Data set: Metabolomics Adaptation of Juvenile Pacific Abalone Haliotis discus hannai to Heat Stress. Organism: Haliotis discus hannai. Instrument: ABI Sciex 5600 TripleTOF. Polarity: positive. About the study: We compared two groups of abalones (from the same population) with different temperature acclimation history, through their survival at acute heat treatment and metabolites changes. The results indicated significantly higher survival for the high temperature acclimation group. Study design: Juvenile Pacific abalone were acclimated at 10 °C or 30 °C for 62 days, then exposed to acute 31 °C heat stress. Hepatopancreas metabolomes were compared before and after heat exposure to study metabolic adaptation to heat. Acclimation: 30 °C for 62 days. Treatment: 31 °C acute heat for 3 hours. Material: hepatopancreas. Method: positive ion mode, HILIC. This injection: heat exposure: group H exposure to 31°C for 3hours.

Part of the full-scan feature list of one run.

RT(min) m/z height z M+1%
6.68 280.101 9.3e3 - -
6.68 914.358 8.1e3 1 46
6.68 852.382 7.4e3 1 45
6.68 464.220 5.9e3 1 46
6.68 873.312 3.9e3 - -
6.68 892.376 2.7e3 1 55
6.68 909.404 2.6e3 - -
6.69 332.074 1.6e4 1 14
6.69 567.248 1.4e4 1 28
6.69 429.098 9.7e3 1 21
6.69 620.312 6.9e3 1 32
6.69 254.136 5.7e3 - -
6.69 244.164 5.3e3 - -
6.69 248.158 5.2e3 - -
6.69 550.194 3.8e3 - -
6.69 555.150 3.4e3 - -
6.69 253.164 2.7e3 - -
6.71 322.076 2.2e4 - -
6.71 1033.329 2.1e4 1 41
6.71 344.057 7.3e3 - -
6.71 993.337 6.7e3 - -
6.71 1028.372 6.6e3 1 47
6.71 305.168 5.3e3 - -
6.71 146.044 5.3e3 - -
6.71 293.133 2.9e3 - -
6.71 304.065 2.6e3 - -
6.71 359.216 2.5e3 - -
6.72 364.120 5.4e3 - -
6.72 378.089 4.2e3 - -
6.72 342.138 3.5e3 - -
6.72 375.220 3.2e3 - -
6.72 1027.455 2.8e3 - -
6.73 346.195 2.6e4 1 20
6.73 592.232 1.3e4 - -
6.73 570.249 9.6e3 1 26
6.73 702.364 6.0e3 1 38
6.73 306.164 3.6e3 - -
6.75 434.120 1.6e4 1 19
6.75 432.218 8.8e3 - -
6.75 552.187 8.3e3 1 28
6.75 700.792 5.3e3 2 73
6.75 678.812 4.3e3 2 78
6.75 249.156 4.2e3 - -
6.75 225.613 4.0e3 - -
6.75 284.079 3.9e3 - -
6.75 282.130 3.5e3 - -
6.75 687.323 2.8e3 - -
6.75 571.247 2.5e3 - -
6.76 419.088 1.3e4 1 17
6.76 167.078 8.9e3 - -
6.76 754.256 3.8e3 - -
6.76 343.195 3.3e3 - -
6.76 225.206 3.1e3 - -
6.76 556.316 3.1e3 - -
6.76 302.133 2.7e3 - -
6.77 737.827 1.6e4 2 61
6.77 738.328 1.2e4 2 45
6.77 463.201 1.0e4 1 26
6.77 491.108 6.0e3 - -
6.77 866.907 3.5e3 2 71
6.77 748.819 3.1e3 2 106
6.77 578.273 2.7e3 - -
6.79 643.202 6.5e3 1 32
6.79 368.080 5.8e3 - -
6.79 593.192 5.7e3 - -
6.79 377.067 4.2e3 - -
6.79 207.048 4.1e3 - -
6.79 372.112 3.9e3 - -
6.79 363.200 3.7e3 - -
6.79 267.130 3.7e3 - -
6.79 599.177 3.4e3 - -
6.79 949.396 3.2e3 1 48
6.79 615.172 3.1e3 - -
6.79 594.221 3.0e3 - -
6.79 469.199 2.8e3 - -
6.80 860.310 1.8e4 1 38
6.80 287.135 1.1e4 - -
6.80 641.288 6.3e3 1 36
6.80 746.304 5.0e3 1 42
6.80 247.176 3.6e3 - -
6.80 991.408 3.4e3 - -
6.80 627.270 2.7e3 - -
6.82 370.169 1.0e4 - -
6.82 289.174 5.0e3 - -
6.82 530.737 5.0e3 2 62
6.82 559.247 3.6e3 2 72
6.83 1063.477 2.2e4 1 52
6.83 1011.350 2.1e4 1 40
6.83 552.238 1.3e4 2 55
6.83 1068.435 1.2e4 1 55
6.83 534.721 9.4e3 2 63
6.83 560.752 7.7e3 2 66
6.83 197.091 6.2e3 - -
6.83 1033.328 5.6e3 1 50
6.83 246.132 5.2e3 - -
6.83 1028.374 4.8e3 - -
6.83 563.229 4.4e3 - -
6.83 364.116 4.3e3 - -
6.83 1120.499 3.9e3 - -
6.83 269.112 3.9e3 - -
6.83 769.332 3.8e3 1 46
6.83 633.271 3.2e3 - -
6.83 908.405 3.1e3 1 49
6.83 562.233 2.6e3 - -
6.84 532.242 2.4e4 2 48
6.84 993.336 1.5e4 1 43
6.84 1046.449 1.3e4 1 59
6.84 351.157 8.5e3 - -
6.84 160.059 5.7e3 - -
6.84 281.051 5.2e3 - -
6.84 542.065 3.8e3 - -
6.85 247.127 1.4e4 1 13
6.85 136.061 7.1e3 - -
6.85 426.046 6.9e3 - -
6.85 864.379 5.8e3 1 38
6.85 432.694 4.9e3 - -
6.85 250.986 4.0e3 - -
6.85 367.097 3.3e3 - -
6.85 423.689 3.1e3 - -
6.87 462.122 8.0e3 - -
6.87 319.185 4.5e3 - -
6.87 384.147 4.4e3 - -
6.87 791.365 3.6e3 2 64
6.87 222.095 2.6e3 - -
6.87 232.116 2.6e3 - -
6.88 510.720 9.9e3 2 49
6.88 352.086 8.0e3 - -
6.88 799.878 3.3e3 2 78
6.88 970.490 3.2e3 - -
6.89 565.135 1.4e4 1 26
6.89 1020.434 5.3e3 1 51
6.89 672.276 3.8e3 - -
6.89 579.248 3.4e3 - -
6.91 638.321 6.5e3 - -
6.91 463.200 4.8e3 - -
6.91 968.865 4.5e3 - -
6.91 846.294 3.7e3 1 41
6.91 1042.414 3.7e3 - -
6.91 218.148 3.2e3 - -
6.91 1107.274 2.8e3 - -
6.91 1107.132 2.7e3 - -
6.91 636.145 2.7e3 - -
6.91 1107.421 2.6e3 - -
6.91 968.994 2.5e3 - -
6.92 300.037 1.9e4 - -
6.92 630.068 1.6e4 1 22
6.92 276.118 9.6e3 1 15
6.92 405.008 8.8e3 - -
6.92 434.124 8.0e3 - -
6.92 418.181 7.0e3 2 39
6.92 186.074 6.5e3 - -
6.92 625.111 5.6e3 - -
6.92 442.162 5.5e3 1 37
6.92 138.053 5.4e3 - -
6.92 890.337 5.2e3 - -
6.92 422.033 4.7e3 - -
6.92 746.305 2.6e3 1 58
6.92 625.252 2.6e3 - -
6.93 204.085 2.2e4 - -
6.93 549.202 1.3e4 1 26
6.93 98.983 1.1e4 - -
6.93 1104.211 9.9e3 1 31
6.93 1103.959 9.3e3 2 88
6.93 966.376 7.0e3 1 49
6.93 781.343 6.8e3 1 40
6.93 173.019 6.7e3 - -
6.93 1104.710 6.2e3 - -
6.93 1108.467 5.9e3 2 87
6.93 216.177 5.8e3 - -
6.93 1108.219 3.5e3 2 129
6.93 344.217 3.2e3 - -
6.94 860.314 6.8e3 1 55
6.94 269.159 4.0e3 - -
6.94 414.158 3.3e3 - -
6.94 362.154 2.8e3 - -
6.96 482.056 1.6e4 - -
6.96 442.063 9.2e3 - -
6.96 284.134 7.2e3 - -
6.96 919.140 4.3e3 - -
6.96 941.123 3.6e3 - -
6.96 359.216 3.1e3 1 33
6.96 908.407 2.5e3 - -
6.97 673.308 6.6e3 2 61
6.97 636.283 6.5e3 2 70
6.97 664.794 6.3e3 2 68
6.97 644.798 5.6e3 - -
6.97 647.275 4.3e3 2 80
6.97 653.309 3.6e3 - -
6.97 675.785 3.5e3 2 69
6.97 761.316 2.9e3 - -
6.97 631.251 2.9e3 - -
6.98 623.277 1.0e4 2 70
6.98 846.427 5.6e3 1 47
6.98 864.380 5.3e3 1 48
6.98 631.789 5.1e3 2 63
6.98 262.139 4.8e3 - -
6.98 232.138 4.3e3 - -
6.98 658.267 4.0e3 - -
6.98 686.775 3.9e3 - -
6.98 634.768 3.3e3 - -
